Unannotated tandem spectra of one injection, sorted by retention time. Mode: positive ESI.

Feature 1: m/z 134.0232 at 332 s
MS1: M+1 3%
43.043	856
48.936	856
51.903	856
57.912	856
62.965	856
65.992	856
67.885	856
68.997	856
70.082	856
77.012	999
84.090	856
85.870	856
86.938	856
87.111	856
87.900	856
88.087	856
90.025	856
90.934	856

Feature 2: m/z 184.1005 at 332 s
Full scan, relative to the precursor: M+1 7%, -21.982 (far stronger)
40.952	171
53.046	171
58.069	200
59.076	200
60.081	171
61.010	171
63.923	171
69.934	171
82.999	200
101.007	200
102.096	799
106.011	200
111.012	400
124.083	200
125.022	999
127.043	200
153.109	200
163.865	200

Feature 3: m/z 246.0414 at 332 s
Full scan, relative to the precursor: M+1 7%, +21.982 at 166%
62.983	639
120.006	999
164.034	639

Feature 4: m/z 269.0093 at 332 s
104.995	999

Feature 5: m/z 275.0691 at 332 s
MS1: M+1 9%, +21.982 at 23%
104.993	377
120.006	61
128.956	999
134.023	25
164.034	98

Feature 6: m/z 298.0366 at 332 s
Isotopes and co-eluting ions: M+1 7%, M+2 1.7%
128.958	33
134.023	999

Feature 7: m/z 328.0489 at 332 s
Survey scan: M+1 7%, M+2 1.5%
62.983	85
120.008	396
164.034	999

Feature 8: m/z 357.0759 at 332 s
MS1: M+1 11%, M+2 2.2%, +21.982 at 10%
62.983	82
120.006	375
128.955	853
134.023	162
164.034	999
234.930	70
274.920	25

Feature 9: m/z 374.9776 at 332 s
128.958	999

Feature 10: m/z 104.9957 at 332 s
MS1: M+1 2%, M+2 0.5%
41.930	856
44.930	856
46.986	856
49.996	856
56.937	856
58.911	856
59.072	856
61.087	856
63.020	856
66.987	856
69.045	856
70.925	856
74.017	856
79.041	999
79.971	856
80.888	856
81.097	856
82.891	856

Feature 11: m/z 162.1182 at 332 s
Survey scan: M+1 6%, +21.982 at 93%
43.019	663
44.050	74
45.057	49
57.035	233
58.066	189
59.075	113
60.082	752
85.030	999
102.095	492
103.041	678
162.117	127

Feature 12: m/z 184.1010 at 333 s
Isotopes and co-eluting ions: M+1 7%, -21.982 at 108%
49.053	57
57.032	114
58.068	229
59.077	57
60.084	229
82.996	57
85.030	286
90.106	57
100.936	57
102.093	999
103.041	229
109.057	57
115.064	57
125.025	320
128.059	57
140.092	57
141.906	57
162.113	114

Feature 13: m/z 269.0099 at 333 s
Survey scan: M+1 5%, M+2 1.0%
104.996	999

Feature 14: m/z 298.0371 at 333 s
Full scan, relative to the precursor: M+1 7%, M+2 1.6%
104.996	682
134.023	999

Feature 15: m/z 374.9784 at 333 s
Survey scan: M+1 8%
128.958	999

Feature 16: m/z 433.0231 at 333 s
104.996	999
128.959	24
187.001	914
269.010	42

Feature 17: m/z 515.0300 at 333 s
104.995	196
128.956	21
187.003	783
269.010	999

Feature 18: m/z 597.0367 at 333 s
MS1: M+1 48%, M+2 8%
104.993	32
187.001	162
269.010	999
292.970	25
351.011	23
433.023	38

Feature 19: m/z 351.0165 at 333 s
104.997	999
187.004	100

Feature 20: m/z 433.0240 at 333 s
104.996	999
187.002	879
269.007	41

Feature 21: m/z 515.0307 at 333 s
104.996	248
187.002	841
269.010	999

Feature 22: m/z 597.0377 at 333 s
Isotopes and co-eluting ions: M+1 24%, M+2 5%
104.995	45
187.002	175
269.010	999
351.019	23
433.022	32

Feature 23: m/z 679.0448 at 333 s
187.002	56
269.010	999
351.016	114
433.022	592
515.028	77

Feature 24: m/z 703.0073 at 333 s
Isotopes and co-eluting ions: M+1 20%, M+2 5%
128.956	109
187.000	39
269.010	107
292.972	999
374.977	365
433.025	34
456.987	303
538.997	122

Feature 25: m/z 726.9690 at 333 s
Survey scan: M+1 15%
104.993	81
128.956	249
187.000	77
234.931	21
269.007	140
292.970	539
316.938	283
374.977	276
398.937	653
456.983	289
480.945	999
538.997	96
562.955	631
644.959	193
692.895	21

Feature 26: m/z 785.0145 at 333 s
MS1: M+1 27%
104.995	22
128.956	68
186.999	43
269.010	82
292.970	413
374.977	357
456.987	739
538.991	999
621.002	358
703.005	87

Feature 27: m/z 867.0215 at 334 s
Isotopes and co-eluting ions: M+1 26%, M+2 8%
128.959	21
186.999	36
269.007	121
292.975	118
374.977	138
456.983	253
538.994	818
620.998	999
644.966	27
703.001	682
785.011	246

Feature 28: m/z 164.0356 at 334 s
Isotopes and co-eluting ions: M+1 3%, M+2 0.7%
62.984	999
120.006	30
125.000	30

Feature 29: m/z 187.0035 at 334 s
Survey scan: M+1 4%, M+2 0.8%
104.995	999

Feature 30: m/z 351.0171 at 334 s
104.996	999
187.002	95

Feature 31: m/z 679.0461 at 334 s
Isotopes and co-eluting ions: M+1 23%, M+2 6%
104.996	183
187.002	80
269.010	999
351.016	123
433.022	615
515.031	77

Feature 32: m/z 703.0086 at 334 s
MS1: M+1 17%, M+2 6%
104.996	22
128.958	98
187.000	46
269.007	121
292.972	999
374.977	437
433.020	61
456.987	333
538.994	133

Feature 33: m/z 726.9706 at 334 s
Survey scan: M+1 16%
104.995	49
128.956	175
187.006	93
234.929	21
269.007	109
292.972	617
316.930	264
374.972	180
398.940	563
456.980	192
480.949	999
538.981	76
562.952	590
620.998	21
644.963	172
668.919	21
726.979	21

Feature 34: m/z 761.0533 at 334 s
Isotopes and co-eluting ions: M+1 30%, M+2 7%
187.002	47
269.010	585
351.019	84
433.022	999
515.031	559
597.038	24

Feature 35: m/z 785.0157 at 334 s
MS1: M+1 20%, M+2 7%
128.954	52
186.999	40
269.010	128
292.972	382
374.980	323
433.017	54
456.983	617
515.031	50
538.994	999
620.995	330
703.005	65

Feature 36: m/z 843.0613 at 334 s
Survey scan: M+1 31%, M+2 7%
269.005	112
351.013	55
433.025	440
515.031	999
597.034	112
679.044	43

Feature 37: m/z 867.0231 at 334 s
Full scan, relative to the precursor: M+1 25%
128.958	22
187.000	35
269.010	119
292.970	101
374.983	132
433.022	68
456.990	241
515.031	98
538.994	844
597.027	23
621.002	999
703.008	710
785.007	221

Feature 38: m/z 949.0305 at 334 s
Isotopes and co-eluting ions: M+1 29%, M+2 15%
187.000	22
269.007	109
292.975	35
374.977	47
433.025	23
456.983	111
538.991	251
620.995	536
703.008	799
785.015	999
867.020	367
949.025	41

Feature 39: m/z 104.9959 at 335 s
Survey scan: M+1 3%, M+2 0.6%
40.006	428
41.025	428
41.976	428
42.964	428
44.069	500
45.980	428
46.986	428
48.002	428
49.997	428
52.023	500
56.013	428
61.077	500
63.020	500
68.934	999
71.076	500
82.876	500
83.021	500
94.864	500

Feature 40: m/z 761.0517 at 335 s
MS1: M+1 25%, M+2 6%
187.000	42
269.010	629
351.013	100
433.022	999
515.030	602
597.037	21

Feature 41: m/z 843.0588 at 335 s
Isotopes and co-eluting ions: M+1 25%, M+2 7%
269.010	107
351.016	41
433.022	370
515.030	999
597.037	110
679.043	35

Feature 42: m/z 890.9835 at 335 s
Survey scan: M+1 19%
186.998	78
269.007	382
292.967	53
351.018	58
398.943	50
433.025	324
480.948	93
515.027	684
562.955	370
597.040	73
644.962	658
679.051	49
685.960	100
726.967	999
767.968	320
768.474	65
808.974	457
890.990	48

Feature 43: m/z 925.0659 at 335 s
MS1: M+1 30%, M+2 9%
269.010	83
351.013	28
433.019	340
515.027	999
597.034	808
679.040	361
761.047	141
843.058	54

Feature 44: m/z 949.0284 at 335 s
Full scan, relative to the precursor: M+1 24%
187.000	30
269.005	106
292.967	28
374.977	26
433.019	49
456.983	71
515.030	80
538.990	207
597.034	40
620.994	533
679.036	22
703.004	910
785.011	999
867.024	379
949.032	34

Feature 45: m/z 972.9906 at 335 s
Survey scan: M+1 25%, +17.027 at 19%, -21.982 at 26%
187.000	71
269.003	234
538.993	77
562.945	77
621.001	119
644.962	225
703.008	224
726.967	658
767.972	125
785.003	266
808.970	999
849.972	253
850.468	78
867.020	150
890.973	884
891.472	48
931.978	97
972.985	124

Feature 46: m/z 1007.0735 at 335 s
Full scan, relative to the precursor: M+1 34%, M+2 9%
269.007	76
351.013	24
433.016	109
515.027	895
597.030	327
644.966	22
679.036	999
726.982	56
761.047	397
808.966	55
843.054	782
890.969	65
925.045	96
972.976	20
1007.077	36

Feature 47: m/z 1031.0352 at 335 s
187.000	31
269.005	116
433.010	42
456.977	21
515.027	116
538.990	70
597.023	28
620.991	117
679.032	88
702.996	361
761.051	50
785.015	628
843.066	77
867.020	999
908.026	26
949.032	459
1031.034	80

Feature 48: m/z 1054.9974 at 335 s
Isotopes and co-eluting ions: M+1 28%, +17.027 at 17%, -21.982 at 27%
269.010	148
644.962	102
703.000	85
726.974	168
785.018	128
808.978	472
849.980	102
867.011	207
890.981	961
891.472	88
931.978	331
932.493	100
949.041	104
972.989	999
973.489	173
1014.002	289
1014.503	88
1054.984	401

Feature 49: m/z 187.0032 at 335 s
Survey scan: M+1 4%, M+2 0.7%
104.997	999

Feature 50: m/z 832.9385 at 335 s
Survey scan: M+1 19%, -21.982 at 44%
128.957	92
234.927	46
269.007	46
316.937	110
340.897	28
422.899	73
504.913	172
586.919	666
627.923	37
668.922	999
669.420	28
709.937	133
710.420	28
750.931	430
751.428	37
832.932	96

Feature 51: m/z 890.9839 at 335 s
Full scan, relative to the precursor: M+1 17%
128.957	40
187.000	59
269.010	244
292.974	35
398.945	47
480.948	131
562.948	344
644.955	849
668.930	34
685.964	91
726.967	999
727.471	37
750.935	34
767.956	224
768.478	39
808.974	529
809.465	56
890.973	57

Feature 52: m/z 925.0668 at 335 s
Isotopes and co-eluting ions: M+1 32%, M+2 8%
269.007	106
351.010	23
433.025	343
515.030	999
597.034	679
679.047	377
726.963	21
761.051	172
843.058	71

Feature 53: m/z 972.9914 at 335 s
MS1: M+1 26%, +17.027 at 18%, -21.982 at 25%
187.000	53
269.005	117
433.016	67
515.027	209
562.948	79
597.030	121
644.959	275
679.043	62
726.971	457
761.051	43
767.964	80
808.974	999
809.477	64
849.976	217
850.480	48
890.977	741
891.472	51
931.974	40

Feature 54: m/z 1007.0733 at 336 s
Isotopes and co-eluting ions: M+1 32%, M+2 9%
269.007	45
351.013	26
433.019	125
515.030	835
597.034	264
679.047	999
761.047	339
808.962	43
843.054	608
890.969	35
925.058	68
1007.077	31

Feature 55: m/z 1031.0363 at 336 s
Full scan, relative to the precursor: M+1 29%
269.010	124
433.019	63
456.980	26
515.030	79
538.987	97
597.034	54
620.987	120
679.047	74
703.011	357
761.059	35
785.015	719
843.066	51
867.015	999
908.010	37
949.028	463
1031.043	73

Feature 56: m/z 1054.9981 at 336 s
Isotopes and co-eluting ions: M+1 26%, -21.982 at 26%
186.998	53
269.010	117
644.966	42
703.004	72
726.978	188
785.015	208
808.966	421
849.968	132
867.020	272
890.981	999
891.472	58
931.982	251
932.472	86
949.028	138
972.981	938
973.485	85
1013.993	137
1054.989	235

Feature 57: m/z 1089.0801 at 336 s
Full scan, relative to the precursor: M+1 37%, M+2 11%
269.012	82
433.016	92
515.024	408
597.040	314
679.040	398
726.982	22
761.047	999
808.974	48
843.050	800
849.989	27
890.973	69
925.058	585
931.974	45
972.985	86
1007.086	180
1055.002	29
1089.071	48

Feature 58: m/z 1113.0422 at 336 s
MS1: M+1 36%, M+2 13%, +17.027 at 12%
269.007	99
433.022	81
515.024	154
538.987	31
597.023	48
620.998	78
679.040	83
703.008	147
761.043	138
785.003	346
843.042	100
867.020	530
925.071	78
949.032	999
990.033	37
1007.068	41
1031.020	539
1113.040	137

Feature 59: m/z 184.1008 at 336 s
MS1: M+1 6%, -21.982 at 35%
59.053	500
101.010	500
102.094	999
110.999	500
115.024	500
120.027	500
122.882	428
125.027	999
125.899	500
126.910	428
128.154	428
128.844	428
130.103	428
134.994	428
136.827	428
137.120	428
141.170	428
141.924	428

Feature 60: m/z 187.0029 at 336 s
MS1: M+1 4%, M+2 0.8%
104.994	999

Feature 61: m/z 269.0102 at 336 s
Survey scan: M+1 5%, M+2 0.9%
104.996	999

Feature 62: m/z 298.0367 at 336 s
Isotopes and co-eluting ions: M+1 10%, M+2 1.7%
104.996	999
134.022	482

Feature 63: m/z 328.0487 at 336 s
62.983	130
120.007	406
134.022	36
164.033	999

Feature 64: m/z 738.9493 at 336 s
104.994	206
128.957	999
164.037	103
187.006	206
246.034	103
250.952	103
269.005	606
292.967	430
293.978	103
328.049	322
329.045	258
410.059	206
493.059	257
515.059	155
574.053	155
574.935	155
575.080	258
615.923	333

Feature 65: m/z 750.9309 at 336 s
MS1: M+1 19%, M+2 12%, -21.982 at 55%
104.994	39
128.954	214
186.997	58
269.007	97
292.979	78
328.042	78
329.048	39
340.890	39
422.896	168
504.910	908
540.845	58
545.916	78
574.939	39
586.916	999
627.923	136
668.919	327

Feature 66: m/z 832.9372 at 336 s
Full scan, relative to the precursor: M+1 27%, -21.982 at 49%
128.957	56
269.010	30
422.908	47
504.910	192
586.913	600
627.906	54
668.923	999
669.432	23
709.926	182
750.923	578
751.417	23
791.929	23

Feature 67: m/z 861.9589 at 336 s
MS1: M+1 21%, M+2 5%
104.999	62
128.957	156
187.004	125
269.007	279
292.970	254
504.903	94
586.913	210
615.944	222
656.945	346
668.923	270
697.942	999
738.948	642
739.457	156
750.923	155
779.955	552
780.462	94
820.954	156
861.962	94

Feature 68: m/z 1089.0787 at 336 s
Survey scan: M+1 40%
269.012	86
433.025	116
515.027	305
597.034	448
598.030	21
679.040	438
697.942	32
738.941	42
739.430	21
758.673	21
761.040	925
779.947	32
843.062	999
844.062	42
925.062	719
965.962	42
1007.068	264
1089.076	67

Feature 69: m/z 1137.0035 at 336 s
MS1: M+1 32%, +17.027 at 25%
269.007	135
597.044	79
679.051	65
726.963	87
761.040	163
808.970	178
843.058	90
890.986	280
925.075	122
931.987	65
972.985	853
1013.998	372
1014.499	103
1055.003	999
1055.505	152
1095.983	224
1096.509	65
1137.000	402

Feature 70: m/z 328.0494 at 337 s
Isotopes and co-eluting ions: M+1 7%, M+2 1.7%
62.983	137
120.009	432
164.037	999

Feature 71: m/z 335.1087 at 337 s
62.984	27
69.989	9
93.043	9
107.967	9
120.010	36
128.956	45
130.970	9
164.035	220
203.057	166
230.293	9
245.063	9
255.917	9
265.749	9
316.150	9
317.108	18
317.982	9
331.198	9
335.112	999

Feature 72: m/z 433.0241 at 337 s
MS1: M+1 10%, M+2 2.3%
104.996	999
187.002	949
269.007	49

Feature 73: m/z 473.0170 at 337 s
62.983	53
104.996	999
128.957	27
144.989	66
187.000	744
226.992	179
269.007	75

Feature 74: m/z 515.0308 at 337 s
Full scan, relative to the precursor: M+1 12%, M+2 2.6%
104.996	182
187.002	762
269.010	999

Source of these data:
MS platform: ABI Sciex 6600 TripleTOF
Run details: run type: pooled QC; treatment: quality control; material: Breast cancer cells; chromatography: Reversed phase; ACQUITY UPLC BEH Amide (100 x 2.1mm,1.7um); sample source: MCF-7 cell
Dataset: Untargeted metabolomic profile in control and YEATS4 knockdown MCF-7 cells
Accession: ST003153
